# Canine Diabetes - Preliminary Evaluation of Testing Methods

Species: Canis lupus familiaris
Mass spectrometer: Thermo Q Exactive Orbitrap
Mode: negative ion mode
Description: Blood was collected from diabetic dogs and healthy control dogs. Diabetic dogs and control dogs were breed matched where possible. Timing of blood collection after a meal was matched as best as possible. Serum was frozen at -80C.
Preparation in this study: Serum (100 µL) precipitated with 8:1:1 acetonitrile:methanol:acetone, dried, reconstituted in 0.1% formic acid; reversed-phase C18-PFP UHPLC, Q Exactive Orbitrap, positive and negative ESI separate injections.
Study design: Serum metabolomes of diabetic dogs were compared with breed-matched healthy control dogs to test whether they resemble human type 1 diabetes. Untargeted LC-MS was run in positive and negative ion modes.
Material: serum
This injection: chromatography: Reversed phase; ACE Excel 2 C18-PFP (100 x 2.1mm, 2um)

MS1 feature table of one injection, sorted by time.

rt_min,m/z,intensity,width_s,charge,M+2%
3.37,258.0617,3.2e4,6,-,-
3.37,270.9390,3.1e4,5,-,-
3.37,384.0026,3.0e4,3,-,-
3.37,259.0567,3.0e4,4,-,-
3.37,191.0198,2.8e4,9,-,-
3.38,242.0669,4.0e5,5,1,-
3.38,310.0245,2.8e5,6,1,-
3.38,100.9879,2.2e5,111,-,-
3.38,186.0866,2.0e5,5,-,-
3.38,84.9903,1.7e5,278,-,-
3.38,238.0250,1.6e5,6,-,-
3.38,354.0142,1.1e5,6,-,-
3.38,316.0414,1.1e5,7,1,-
3.38,445.0928,1.0e5,5,-,-
3.38,128.9805,1.0e5,267,-,-
3.38,224.0565,1.0e5,5,-,-
3.38,292.0439,1.0e5,6,1,11
3.38,325.9968,7.9e4,7,-,-
3.38,198.0771,7.8e4,6,-,-
3.38,131.9986,7.7e4,6,-,-
3.38,196.0615,7.6e4,6,-,-
3.38,389.1423,7.2e4,5,-,-
3.38,378.0116,6.9e4,6,-,-
3.38,144.9779,5.6e4,10,-,-
3.38,97.0039,5.4e4,8,-,-
3.38,240.0221,5.4e4,5,-,-
3.38,82.9538,5.2e4,8,-,-
3.38,236.0562,5.2e4,4,-,-
3.38,119.0502,4.9e4,6,-,-
3.38,254.0741,4.6e4,6,-,-
3.38,451.1105,4.5e4,5,-,-
3.38,360.0316,4.3e4,6,-,-
3.38,163.0249,4.2e4,6,-,-
3.38,135.0299,3.9e4,11,-,-
3.38,332.0622,3.8e4,4,-,-
3.38,300.0255,3.7e4,5,-,-
3.38,115.0036,3.7e4,15,-,-
3.38,286.0566,3.5e4,5,-,-
3.38,461.0653,3.4e4,3,-,-
3.38,405.1041,3.3e4,4,-,-
3.38,142.0509,3.2e4,5,-,-
3.38,202.0486,3.2e4,4,-,-
3.38,226.0721,3.2e4,5,-,-
3.38,314.0259,2.9e4,3,-,-
3.40,92.0067,1.5e5,192,-,-
3.40,288.9496,8.1e4,6,-,-
3.40,209.9757,4.5e4,5,-,-
3.40,120.0019,3.6e4,28,-,-
3.40,334.0049,3.4e4,6,-,-
3.40,215.0328,3.3e4,7,-,-
3.40,258.1455,2.8e4,4,-,-
3.42,89.0753,1.3e5,3,-,-
3.42,88.9013,5.3e4,3,-,-
3.42,119.9469,3.7e4,11,-,-
3.42,151.0399,3.5e4,6,-,-
3.42,137.0244,3.3e4,7,-,-
3.44,176.9360,7.1e4,295,-,-
3.45,121.0296,1.4e5,30,-,-
3.45,144.0666,9.8e4,7,-,-
3.49,231.9315,3.2e4,13,-,-
3.49,254.8844,3.1e4,30,-,-
3.52,88.9014,5.2e4,6,-,-
3.54,88.9659,2.3e5,13,-,-
3.54,89.0752,8.6e4,6,-,-
3.54,177.0226,3.4e4,5,-,-
3.56,130.0509,3.9e4,8,-,-
3.57,179.0383,3.0e5,9,1,7
3.57,88.8990,8.8e4,7,-,-
3.57,149.0278,3.0e4,4,-,-
3.58,390.0899,6.3e4,6,-,-
3.58,300.0948,3.5e4,6,-,-
3.58,169.0366,3.2e4,6,-,-
3.62,263.0229,1.8e5,16,-,-
3.66,89.0753,1.6e5,4,-,-
3.66,129.0194,1.3e5,12,-,-
3.68,88.8986,8.9e4,12,-,-
3.69,145.0506,1.7e5,6,1,-
3.69,127.0400,3.8e4,6,-,-
3.74,230.0467,4.2e4,6,-,-
3.76,162.0594,1.8e5,6,1,-
3.77,250.0389,1.2e5,16,1,-
3.78,126.9051,4.2e4,5,-,-
3.78,114.0561,3.9e4,7,-,-
3.80,88.9011,6.7e4,5,-,-
3.80,302.8982,3.4e4,30,-,-
3.81,142.0509,6.8e4,7,-,-
3.82,102.9487,2.9e4,36,-,-
3.84,219.0774,2.7e5,6,1,-
3.84,156.9626,4.0e4,245,-,-
3.85,202.1197,4.9e4,6,-,-
3.91,79.9565,4.9e4,5,-,-
3.93,93.0076,7.0e4,147,-,-
3.97,246.9704,5.1e4,208,-,-
4.01,202.9690,7.6e4,132,-,-
4.01,195.8108,5.1e4,23,-,-
4.02,298.9167,2.5e5,141,1,8
4.02,79.9567,1.3e5,8,-,-
4.02,197.8080,5.8e4,15,-,-
4.02,257.8191,5.1e4,21,-,-
4.02,123.0088,4.4e4,18,-,-
